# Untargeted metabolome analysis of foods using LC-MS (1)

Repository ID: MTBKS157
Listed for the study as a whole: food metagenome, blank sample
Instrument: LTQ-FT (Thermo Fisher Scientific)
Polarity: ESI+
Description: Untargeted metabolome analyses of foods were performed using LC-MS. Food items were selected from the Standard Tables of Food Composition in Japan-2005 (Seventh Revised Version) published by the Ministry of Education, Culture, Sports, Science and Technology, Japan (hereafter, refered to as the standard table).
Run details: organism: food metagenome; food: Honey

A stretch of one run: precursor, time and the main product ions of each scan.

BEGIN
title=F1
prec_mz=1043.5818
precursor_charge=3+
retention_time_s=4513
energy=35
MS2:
1934.7819, 100 | 1949.6244, 95 | 1918.5121, 35 | 1986.1727, 34 | 1987.2518, 32 | 1974.7000, 28 | 1851.9640, 27 | 1877.4786, 25 |
1976.1716, 22 | 1955.9822, 18 | 1998.6647, 15 | 1931.6029, 14 | 1930.9218, 13 | 1900.9031, 13 | 1989.3856, 10 | 1909.2335, 10 |
1910.0984, 9 | 1801.4991, 8 | 1945.9309, 8 | 1964.5182, 8 | 1895.0277, 7 | 1911.8170, 6 | 1884.6896, 6 | 1982.4304, 5 |
1881.0236, 5 | 1950.4534, 5 | 1973.5149, 4 | 1868.8459, 4
END

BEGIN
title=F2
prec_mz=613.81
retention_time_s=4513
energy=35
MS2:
594.8839, 100 | 261.0707, 54 | 533.1948, 32 | 578.2884, 32 | 467.2372, 30 | 455.4791, 30 | 596.5727, 26 | 553.6774, 23 |
357.3023, 17 | 568.2729, 17
END

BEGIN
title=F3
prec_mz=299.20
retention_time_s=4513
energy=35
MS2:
145.1391, 100 | 211.1973, 28 | 253.1994, 28 | 281.1233, 27 | 171.0680, 19 | 120.9299, 9 | 132.8781, 7 | 157.0651, 6 |
131.1527, 6 | 117.0397, 6 | 282.3080, 5 | 234.8910, 4 | 183.2056, 4
END

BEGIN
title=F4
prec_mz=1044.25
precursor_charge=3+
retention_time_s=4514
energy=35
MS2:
1919.5516, 100 | 1994.9426, 89 | 1972.7532, 84 | 1907.0671, 46 | 1925.3909, 44 | 1978.5153, 44 | 1927.8085, 36 | 1986.5070, 33 |
1921.7034, 33 | 1950.7745, 25 | 1988.9792, 24 | 1984.4940, 23 | 1944.6886, 21 | 1993.3915, 20 | 1983.6530, 18 | 1966.1359, 17 |
1931.9523, 17 | 1982.4949, 16 | 1992.0320, 15 | 1930.6129, 15 | 1805.9054, 13 | 1955.5378, 11 | 1958.5675, 10 | 1926.8132, 9 |
1870.8671, 9 | 1972.0809, 8 | 1935.6649, 7 | 1824.7814, 7
END

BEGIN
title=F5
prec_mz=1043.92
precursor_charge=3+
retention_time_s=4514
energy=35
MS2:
1923.4327, 100 | 1962.3616, 99 | 1914.0168, 87 | 1994.5233, 67 | 1999.1073, 53 | 1978.1722, 51 | 1982.6752, 50 | 1970.0216, 36 |
1981.7780, 32 | 1993.8046, 29 | 1939.3942, 25 | 1958.0096, 24 | 1816.0514, 18 | 1988.4237, 18 | 1928.5084, 13 | 1978.8488, 11 |
1931.1351, 10 | 1991.7308, 9 | 1821.6356, 9 | 1909.4159, 8 | 1997.5216, 8 | 1920.6428, 8 | 1951.1780, 7 | 1822.3590, 5 |
1959.6140, 5 | 1905.8610, 5 | 1983.6090, 5 | 1968.1354, 5
END

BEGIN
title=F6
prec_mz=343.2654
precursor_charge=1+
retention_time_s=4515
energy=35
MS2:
325.3580, 100 | 294.2069, 4
END

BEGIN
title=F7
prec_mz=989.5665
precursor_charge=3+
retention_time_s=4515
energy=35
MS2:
1994.7444, 100 | 1986.2882, 69 | 1968.3507, 46 | 1997.1049, 39 | 1998.4923, 30 | 1935.8098, 20 | 1999.9674, 19 | 1969.7000, 18 |
1974.3510, 17 | 1858.9054, 16 | 1943.4222, 12 | 1963.0741, 12 | 1938.3907, 12 | 1962.1921, 8 | 1976.0880, 7 | 1875.3478, 5 |
1988.3748, 5 | 1967.1210, 5 | 1942.0240, 5 | 1949.3083, 4 | 959.8091, 4 | 1939.8997, 4
END

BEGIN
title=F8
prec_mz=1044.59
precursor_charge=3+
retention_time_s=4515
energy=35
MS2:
1907.9667, 100 | 1955.0349, 79 | 1984.1322, 69 | 1857.3688, 40 | 1970.1471, 32 | 1964.0314, 29 | 1993.2870, 28 | 1912.5692, 15 |
1985.9161, 15 | 1949.6228, 13 | 1938.1010, 12 | 1925.3611, 10 | 1951.5553, 10 | 1785.5554, 8 | 1940.5248, 7 | 1933.4460, 7 |
1987.6682, 7 | 1958.9172, 6 | 1975.0126, 6 | 1848.2035, 6 | 1976.5690, 5 | 1956.4563, 5 | 1965.5509, 5 | 1879.7323, 5 |
1979.8798, 5 | 1909.1708, 5 | 1936.9974, 5 | 1975.7186, 5
END

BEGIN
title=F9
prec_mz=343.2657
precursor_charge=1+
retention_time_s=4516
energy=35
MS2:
325.3379, 100
END

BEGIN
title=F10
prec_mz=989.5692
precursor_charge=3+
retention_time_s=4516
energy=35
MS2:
1959.3787, 100 | 1995.4387, 85 | 1923.4773, 48 | 1991.1287, 44 | 1986.8824, 40 | 1997.8298, 40 | 1992.6744, 37 | 1964.5873, 31 |
1880.1202, 25 | 1972.6549, 20 | 1953.4641, 15 | 1971.3113, 15 | 1989.2789, 14 | 1956.6691, 14 | 1979.8148, 13 | 1830.1946, 13 |
1985.9225, 12 | 1989.8815, 10 | 1915.6370, 8 | 1948.3746, 8 | 1899.9539, 7 | 1973.3617, 7 | 1993.3336, 7 | 1970.4607, 6 |
959.9885, 6 | 1951.7063, 6 | 1366.3580, 5 | 1999.0045, 4
END

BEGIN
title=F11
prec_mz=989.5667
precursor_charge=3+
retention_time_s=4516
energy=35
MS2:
1942.3025, 100 | 1953.2087, 80 | 1861.1505, 29 | 1986.3196, 21 | 1946.7667, 19 | 1935.6317, 18 | 1972.6285, 14 | 1881.0382, 14 |
1977.0344, 13 | 1928.4412, 11 | 1859.6965, 10 | 1987.3888, 8 | 1991.0319, 8 | 959.9846, 6 | 1892.6891, 6 | 1970.3108, 5 |
1933.4689, 4 | 1998.9564, 4 | 1992.9987, 4 | 1976.2211, 4 | 1989.7405, 4 | 1919.6532, 4
END

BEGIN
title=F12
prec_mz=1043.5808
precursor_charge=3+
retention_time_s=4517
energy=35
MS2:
1982.4906, 100 | 1954.5541, 85 | 1964.9647, 70 | 1951.6316, 68 | 1930.5061, 67 | 1853.1503, 61 | 1961.7102, 56 | 1981.4857, 48 |
1983.2277, 44 | 1962.8546, 35 | 1953.0422, 34 | 1841.6268, 32 | 1996.6305, 32 | 1988.0574, 29 | 1993.4260, 27 | 1845.5465, 27 |
1991.8231, 26 | 1901.0563, 25 | 1986.1760, 24 | 1926.9329, 20 | 1955.6525, 18 | 1983.8439, 18 | 1948.1047, 17 | 1877.1868, 16 |
1973.3499, 15 | 1883.1451, 14 | 1933.8024, 14 | 1013.9841, 10
END

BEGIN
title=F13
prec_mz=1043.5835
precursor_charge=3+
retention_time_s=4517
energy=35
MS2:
1968.4215, 100 | 1960.8661, 93 | 1991.0643, 48 | 1977.0631, 39 | 1877.7738, 26 | 1899.7450, 25 | 1969.1145, 24 | 1994.8616, 22 |
1955.2719, 19 | 1923.7106, 17 | 1919.4249, 14 | 1997.7307, 14 | 1891.4120, 13 | 1986.2600, 11 | 1949.9846, 11 | 1936.7278, 10 |
1996.2279, 10 | 1980.3429, 8 | 1908.1697, 7 | 1976.2950, 6 | 1901.5081, 6 | 1987.5032, 5 | 1953.5701, 5 | 965.1716, 5 |
1970.5328, 5 | 1989.1896, 5 | 1852.9171, 4 | 1011.0923, 4
END

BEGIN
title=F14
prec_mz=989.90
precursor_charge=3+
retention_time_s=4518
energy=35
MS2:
1959.0009, 100 | 1971.1183, 84 | 1986.1241, 81 | 1987.1771, 57 | 1954.2937, 44 | 1993.1810, 44 | 1910.6873, 38 | 1979.7179, 36 |
1971.9432, 32 | 1941.2537, 31 | 1890.6896, 28 | 1962.2424, 22 | 1963.1355, 22 | 1882.7511, 21 | 1981.0105, 18 | 1964.0031, 17 |
1821.2908, 17 | 1942.7157, 17 | 959.9282, 16 | 1916.2511, 16 | 1896.4198, 15 | 1982.3273, 15 | 1958.0906, 14 | 1366.0597, 14 |
1991.0385, 14 | 1871.7345, 13 | 1932.0841, 13 | 1936.4227, 11
END

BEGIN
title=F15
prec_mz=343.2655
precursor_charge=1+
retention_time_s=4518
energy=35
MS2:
325.2778, 100 | 307.2589, 3
END

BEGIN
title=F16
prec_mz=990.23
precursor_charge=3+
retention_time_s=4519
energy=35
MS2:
1985.0612, 100 | 1923.0852, 83 | 1939.9110, 73 | 1962.7458, 61 | 1822.4504, 39 | 1902.6740, 34 | 959.7838, 31 | 1903.6866, 27 |
1792.2834, 26 | 1999.4059, 25 | 1365.8771, 19 | 1850.8811, 16 | 1928.0577, 15 | 1109.8066, 13 | 1840.3792, 10 | 1981.6057, 9 |
1983.8060, 8 | 1994.7004, 8 | 1950.7708, 7 | 1886.1031, 7 | 1929.8445, 7 | 911.0918, 6 | 1936.1239, 6 | 1969.9851, 6 |
1856.7113, 5 | 1955.2123, 5 | 1949.1198, 5 | 1967.6692, 5
END

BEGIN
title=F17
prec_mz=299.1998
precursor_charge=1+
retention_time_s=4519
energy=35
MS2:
145.0598, 100 | 281.2476, 39 | 170.9770, 35 | 193.0600, 13 | 253.2361, 13 | 211.1252, 12 | 197.0529, 12 | 290.3174, 9 |
132.8560, 8 | 263.1393, 8 | 268.8465, 7 | 182.8855, 7 | 157.1565, 5 | 147.1683, 5 | 161.0887, 5 | 213.0708, 5 |
118.9207, 4 | 283.9454, 3 | 257.8783, 3 | 220.9259, 3
END

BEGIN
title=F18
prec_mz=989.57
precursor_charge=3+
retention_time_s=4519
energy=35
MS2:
1945.4231, 100 | 1958.3079, 84 | 1981.1261, 36 | 1990.6121, 32 | 1883.3987, 20 | 1931.4064, 20 | 1982.5846, 19 | 1892.5734, 14 |
1884.4607, 14 | 1812.7943, 14 | 1992.6771, 12 | 1938.6351, 11 | 1998.9156, 11 | 1946.5126, 10 | 1976.1053, 8 | 1978.9979, 7 |
1924.1364, 7 | 1971.3445, 7 | 1950.8416, 6 | 1959.8793, 6 | 1880.3895, 5 | 1988.2748, 4 | 1929.9442, 4 | 1894.4055, 3 |
1996.3219, 3 | 1878.0052, 3 | 1903.8629, 3
END

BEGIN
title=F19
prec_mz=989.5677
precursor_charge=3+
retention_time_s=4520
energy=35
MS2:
1914.7032, 100 | 1948.0267, 89 | 1996.6552, 41 | 1940.2521, 40 | 1981.7444, 38 | 1998.9279, 35 | 1964.1295, 31 | 1970.7566, 28 |
1969.7159, 26 | 1912.6163, 23 | 1878.5782, 22 | 1826.9208, 20 | 1985.9373, 14 | 1972.4677, 12 | 960.0039, 11 | 1784.4303, 11 |
1929.1145, 10 | 1992.0291, 10 | 1852.1676, 9 | 1848.5922, 8 | 1944.0765, 7 | 1993.1522, 7 | 1980.1141, 6 | 1979.0886, 6 |
1787.1349, 6 | 1966.0338, 6 | 1950.7581, 5 | 1982.9635, 5
END

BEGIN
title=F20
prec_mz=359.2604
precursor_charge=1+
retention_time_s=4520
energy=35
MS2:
341.3174, 100 | 251.2426, 14 | 268.8164, 11 | 323.2967, 6 | 247.1018, 5 | 312.9500, 5 | 350.3144, 3 | 274.2842, 3
END

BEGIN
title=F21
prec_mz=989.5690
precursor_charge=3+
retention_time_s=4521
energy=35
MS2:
1982.5392, 100 | 1964.5364, 28 | 1999.5520, 24 | 1907.5988, 17 | 1995.7439, 17 | 1762.1511, 16 | 1801.5289, 15 | 1935.5587, 14 |
1916.3601, 13 | 1998.2955, 13 | 1903.6434, 12 | 1877.2889, 12 | 1855.4706, 12 | 1952.7283, 11 | 1943.4098, 10 | 1987.7438, 9 |
1835.3718, 9 | 1885.4866, 9 | 1967.1497, 9 | 1973.1012, 8 | 1991.3923, 7 | 1994.9924, 5 | 1968.5497, 5 | 1849.4615, 5 |
1901.6731, 4 | 1892.7448, 4 | 1970.4125, 4 | 1961.8528, 4
END

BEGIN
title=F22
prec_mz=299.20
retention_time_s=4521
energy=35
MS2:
145.1235, 100 | 281.1950, 46 | 253.1977, 27 | 211.2014, 17 | 171.1743, 15 | 284.2282, 13 | 147.0699, 12 | 193.0682, 12 |
159.1009, 8 | 161.1498, 7 | 118.9556, 6 | 183.1405, 6 | 271.2354, 4 | 135.0794, 3 | 208.1301, 3
END

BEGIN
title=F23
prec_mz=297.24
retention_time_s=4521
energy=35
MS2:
279.1979, 100 | 239.1418, 18 | 288.0825, 15 | 251.1668, 12 | 260.7326, 8 | 183.1581, 7 | 209.2649, 6 | 197.0425, 6 |
243.2034, 5 | 237.2487, 5 | 169.2179, 4 | 282.0602, 4 | 167.1101, 4 | 124.9975, 3 | 206.1202, 3 | 225.2086, 3 |
289.1764, 3
END

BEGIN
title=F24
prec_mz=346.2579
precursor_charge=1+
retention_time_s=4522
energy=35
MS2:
328.3619, 100 | 275.3018, 33 | 241.0354, 27 | 206.9233, 17 | 329.2652, 17 | 235.1378, 16 | 249.1608, 15 | 137.1327, 13 |
293.2446, 13 | 316.7537, 13 | 168.9999, 12 | 310.2436, 12 | 239.0860, 12 | 315.0762, 10 | 303.2746, 10 | 205.0646, 10 |
185.1396, 10 | 187.2293, 10 | 254.9738, 10 | 105.0770, 7 | 147.1734, 7 | 108.9816, 7 | 233.2876, 7 | 213.0133, 6 |
112.9361, 6 | 201.1973, 4
END

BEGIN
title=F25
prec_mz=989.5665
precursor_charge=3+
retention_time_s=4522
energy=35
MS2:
1982.7117, 100 | 1837.8278, 75 | 1917.3552, 71 | 1923.2992, 59 | 1995.3849, 56 | 1994.4894, 37 | 1934.9032, 33 | 1966.3420, 28 |
1967.3049, 26 | 1990.3600, 23 | 1925.3635, 20 | 1987.7288, 19 | 1947.4249, 19 | 1958.7662, 18 | 1921.1746, 17 | 1973.2081, 14 |
1957.5060, 14 | 1976.4680, 13 | 1989.1671, 13 | 1992.2102, 11 | 1954.4366, 11 | 1936.4337, 10 | 1960.7521, 8 | 1955.2325, 8 |
1953.0297, 8 | 1943.9143, 7 | 1927.9231, 7 | 1897.9456, 7
END

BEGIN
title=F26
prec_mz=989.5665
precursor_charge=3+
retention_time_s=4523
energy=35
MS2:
1993.1393, 100 | 1965.6154, 61 | 1997.5197, 32 | 1882.4254, 20 | 960.2800, 17 | 1953.9640, 12 | 1962.4587, 12 | 1932.8109, 9 |
1880.4729, 8 | 1994.6193, 8 | 1961.0485, 6 | 1988.5179, 6 | 1905.8405, 6 | 1927.2410, 6 | 1166.4847, 6 | 1980.1125, 4 |
1366.2181, 4 | 1936.1960, 4 | 1991.8417, 4 | 1932.0616, 4 | 1950.9235, 3 | 1869.3723, 3 | 1862.8998, 3
END

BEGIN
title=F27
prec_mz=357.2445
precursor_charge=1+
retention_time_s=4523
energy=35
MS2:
341.2351, 100 | 251.3016, 16 | 315.3297, 8 | 323.2210, 7 | 265.2908, 7 | 310.2654, 3 | 175.8580, 3
END

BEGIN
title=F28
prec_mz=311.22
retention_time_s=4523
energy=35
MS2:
293.1530, 100 | 275.2794, 6 | 267.3265, 5 | 183.0800, 4 | 251.0239, 3 | 244.9283, 3
END

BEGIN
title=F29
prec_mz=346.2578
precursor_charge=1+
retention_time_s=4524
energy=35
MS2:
328.3143, 100 | 293.2867, 59 | 275.2603, 40 | 315.1193, 33 | 206.9862, 29 | 251.3110, 28 | 235.2228, 17 | 297.1707, 16 |
253.1261, 16 | 310.3021, 14 | 254.9701, 11 | 311.1755, 10 | 231.0637, 10 | 149.0185, 9 | 157.0309, 7 | 225.1514, 6 |
194.9752, 6 | 295.1143, 6 | 283.3049, 6 | 211.0516, 5 | 337.3165, 5 | 318.0997, 5 | 243.1888, 5 | 257.3113, 4 |
303.1122, 4 | 205.1336, 4 | 299.9944, 4 | 122.9669, 4
END

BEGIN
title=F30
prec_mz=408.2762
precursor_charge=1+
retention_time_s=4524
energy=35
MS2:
390.4095, 100 | 354.9599, 55 | 391.3027, 27 | 337.0823, 27 | 341.3221, 21 | 345.3252, 20 | 318.1602, 17 | 320.1466, 16 |
287.0246, 15 | 373.2014, 14 | 283.3158, 11 | 372.3980, 10 | 318.8582, 10 | 197.0382, 8 | 359.6603, 8 | 243.2436, 7 |
285.1625, 7 | 332.2937, 7 | 122.1656, 7 | 365.3687, 6 | 376.8518, 5 | 312.3568, 4 | 324.1001, 4 | 227.0529, 4 |
220.9270, 4 | 265.0240, 4 | 226.1173, 4 | 223.1489, 3
END
